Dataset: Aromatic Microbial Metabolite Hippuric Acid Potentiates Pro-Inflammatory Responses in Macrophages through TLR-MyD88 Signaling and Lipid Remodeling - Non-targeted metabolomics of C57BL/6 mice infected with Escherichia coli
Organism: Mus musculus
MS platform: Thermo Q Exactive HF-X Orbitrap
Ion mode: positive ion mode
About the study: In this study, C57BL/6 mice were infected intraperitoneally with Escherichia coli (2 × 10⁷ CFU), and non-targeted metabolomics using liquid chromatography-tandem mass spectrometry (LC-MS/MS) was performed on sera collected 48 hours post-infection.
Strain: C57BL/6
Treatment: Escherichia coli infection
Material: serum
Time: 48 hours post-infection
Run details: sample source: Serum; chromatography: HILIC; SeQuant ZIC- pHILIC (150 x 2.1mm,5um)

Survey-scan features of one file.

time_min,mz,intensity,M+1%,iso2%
11.10,149.0238,6.0e6,-,-
11.10,176.9670,8.5e5,-,-
11.10,257.9782,5.4e5,-,-
11.10,192.0508,4.1e5,-,-
11.10,176.9899,2.9e5,-,-
11.10,370.0987,2.9e5,-,-
11.12,239.9676,9.3e5,-,-
11.12,315.9424,5.3e5,-,-
11.12,193.9941,3.1e5,-,-
11.12,273.9180,3.1e5,-,-
11.12,625.1236,2.8e5,-,-
11.14,217.9983,6.3e6,-,-
11.18,118.0866,5.5e6,-,-
11.18,528.9003,3.9e6,-,-
11.18,199.9877,1.2e6,-,-
11.18,176.9671,9.9e5,-,-
11.18,550.8695,9.3e5,-,-
11.18,176.9904,3.5e5,-,-
11.18,728.8097,3.2e5,-,-
11.20,178.9759,1.4e6,-,-
11.20,176.9762,8.7e5,-,-
11.20,176.9753,7.9e5,-,-
11.20,168.9901,5.5e5,-,-
11.20,186.0166,3.1e5,-,-
11.22,170.0929,4.7e6,-,-
11.22,177.9750,1.2e6,-,-
11.22,369.9623,8.5e5,-,-
11.24,158.9611,2.3e6,-,-
11.24,331.0076,1.7e6,-,-
11.24,98.9845,1.1e6,-,-
11.24,333.0031,8.0e5,-,-
11.24,584.8200,7.2e5,-,-
11.24,297.0573,6.5e5,-,-
11.24,387.9486,5.9e5,-,-
11.24,337.9351,4.9e5,-,-
11.24,133.0281,4.7e5,-,-
11.24,248.0221,4.4e5,-,-
11.24,206.1524,3.3e5,-,-
11.24,363.9485,3.3e5,-,-
11.24,88.2326,3.2e5,-,-
11.24,449.8823,3.1e5,-,-
11.24,586.8152,2.7e5,-,-
11.25,289.9810,2.9e6,8,43
11.25,139.0030,2.1e6,-,-
11.25,105.1043,1.2e6,-,-
11.25,307.0075,9.0e5,-,-
11.25,196.0026,6.9e5,-,-
11.25,424.9186,5.8e5,-,-
11.25,256.0308,5.7e5,-,-
11.25,408.8555,5.7e5,-,-
11.25,175.0242,5.6e5,-,-
11.25,265.9811,4.3e5,-,-
11.25,332.0055,4.1e5,-,-
11.25,157.9889,3.9e5,-,-
11.25,308.9924,3.5e5,-,-
11.25,352.9230,3.0e5,-,-
11.25,52.5146,2.8e5,-,-
11.27,129.0186,2.6e6,-,-
11.27,147.0292,1.2e6,-,-
11.27,193.0349,1.2e6,-,-
11.27,111.0080,8.2e5,-,-
11.27,290.9789,5.3e5,-,-
11.27,188.1161,4.7e5,-,-
11.27,157.0135,4.1e5,-,-
11.27,465.9452,3.2e5,-,-
11.27,681.9975,3.2e5,-,-
11.27,309.0030,2.9e5,-,-
11.29,276.1964,8.3e5,24,-
11.29,176.9774,7.0e5,-,-
11.29,194.0036,4.5e5,-,-
11.29,176.9908,3.2e5,-,-
11.29,445.1208,2.9e5,-,-
11.31,60.0811,2.2e6,-,-
11.31,113.1570,5.2e5,-,-
11.31,113.1689,3.0e5,-,-
11.35,104.1096,5.7e6,-,-
11.35,104.0985,2.8e6,-,-
11.35,104.1167,1.5e6,-,-
11.35,104.1117,1.4e6,-,-
11.35,104.1134,1.3e6,-,-
11.35,176.9522,3.4e5,-,-
11.35,64.1031,3.3e5,-,-
11.35,68.1297,3.1e5,-,-
11.35,259.9670,3.0e5,-,-
11.35,79.0215,3.0e5,-,-
11.37,58.0655,2.6e6,-,-
11.37,104.0984,2.3e6,-,-
11.37,104.1128,1.9e6,-,-
11.37,112.1576,1.8e6,-,-
11.37,69.1375,9.6e5,-,-
11.37,114.1608,9.3e5,-,-
11.37,215.0166,6.7e5,-,-
11.37,66.1156,4.6e5,-,-
11.37,103.7989,3.7e5,-,-
11.38,60.0811,2.9e6,-,-
11.38,176.9668,7.9e5,-,-
11.40,113.1614,2.1e6,-,-
11.40,113.1734,1.1e6,-,-
11.40,113.1606,1.1e6,-,-
11.40,113.1558,5.9e5,-,-
11.40,740.6829,4.9e5,-,-
11.40,86.0967,3.3e5,-,-
11.40,148.0972,3.3e5,-,-
11.42,704.8645,9.5e5,-,-
11.42,164.0673,5.1e5,-,-
11.42,222.1130,3.6e5,-,-
11.44,104.4167,6.4e5,-,-
11.44,59.0733,5.9e5,-,-
11.44,103.7992,5.6e5,-,-
11.44,111.0556,3.8e5,-,-
11.44,131.1182,3.4e5,-,-
11.46,60.0811,2.7e6,-,-
11.48,104.1093,5.1e6,-,-
11.48,113.1663,1.8e6,-,-
11.48,194.0032,3.9e5,-,-
11.52,212.0903,4.8e5,-,-
11.52,193.9931,3.5e5,-,-
11.53,265.1123,4.9e5,-,-
11.53,186.1606,3.7e5,-,-
11.55,59.0607,5.5e6,3,-
11.57,149.0238,5.7e6,-,-
11.57,74.0966,1.7e6,-,-
11.59,194.0033,3.0e5,-,-
11.63,176.9674,6.2e5,-,-
11.65,221.1503,2.8e5,-,-
11.67,194.0850,5.8e6,-,-
11.67,176.9672,6.6e5,-,-
11.67,212.0898,5.4e5,-,-
11.68,149.0237,5.6e6,-,-
11.70,195.1232,1.4e6,-,-
11.74,175.1446,3.1e6,9,-
11.74,308.0916,2.5e6,11,-
11.76,118.0866,5.7e6,-,-
11.78,212.0901,5.1e5,-,-
11.82,152.1285,3.0e6,-,-
11.82,124.0873,2.8e6,-,-
11.83,149.0238,5.6e6,-,-
11.83,132.1023,3.4e5,-,-
11.85,194.0851,5.8e6,-,-
11.85,203.1508,3.6e6,-,-
11.85,134.1179,1.9e6,6,-
11.85,109.0764,8.2e5,-,-
11.85,212.0908,4.7e5,-,-
11.85,140.1556,2.9e5,-,-
11.87,126.1029,2.4e6,-,-
11.87,195.1232,1.7e6,-,-
11.87,176.9681,5.4e5,-,-
11.91,124.0873,2.8e6,-,-
11.93,62.0604,6.6e6,-,-
11.93,147.1132,2.9e6,-,-
11.93,152.1285,2.8e6,-,-
11.93,116.0709,9.0e5,-,-
11.98,104.1073,3.6e6,-,-
12.00,156.0772,5.8e6,-,-
12.00,195.1232,1.6e6,-,-
12.00,219.9948,3.2e5,-,-
12.02,176.9763,6.5e5,-,-
12.04,198.9537,2.7e6,-,-
12.06,149.0238,5.5e6,-,-
12.06,253.9651,2.7e5,-,-
12.08,110.0716,1.2e6,-,-
12.10,162.1641,6.2e5,23,-
12.14,194.0851,5.3e6,-,-
12.14,151.0970,2.2e6,-,-
12.14,357.2502,5.9e5,19,-
12.14,273.1484,4.3e5,-,-
12.15,198.9537,3.1e6,-,-
12.15,124.0873,3.0e6,-,-
12.15,152.1286,2.8e6,-,-
12.15,179.1289,6.4e5,-,-
12.19,194.0851,5.4e6,-,-
12.19,176.9680,4.1e5,-,-
12.21,59.0607,5.2e6,-,-
12.21,151.0969,2.0e6,-,-
12.21,171.0900,3.2e5,-,-
12.21,155.1296,3.1e5,-,-
12.23,552.8461,9.4e5,-,-
12.27,171.0962,2.0e6,-,-
12.27,61.0400,1.7e6,-,-
12.29,118.0866,5.6e6,-,-
12.29,212.0902,4.7e5,-,-
12.30,124.0873,3.0e6,7,-
12.30,130.0867,1.1e6,-,-
12.32,194.0851,5.9e6,-,-
12.32,114.0917,4.4e6,-,-
12.32,84.0811,4.6e5,-,-
12.32,236.9385,3.3e5,-,-
12.34,59.0607,5.8e6,-,-
12.38,152.1286,2.9e6,-,-
12.38,72.0810,9.0e5,-,-
12.38,74.0966,8.0e5,-,-
12.38,100.1124,3.9e5,-,-
12.40,149.0238,5.7e6,-,-
12.42,165.0885,4.0e6,-,-
12.44,172.0972,3.8e5,-,-
12.44,103.0869,3.1e5,-,-
12.46,176.9681,6.0e5,-,-
12.47,122.0815,6.2e6,-,-
12.47,194.0851,6.0e6,-,-
12.49,118.0866,5.9e6,-,-
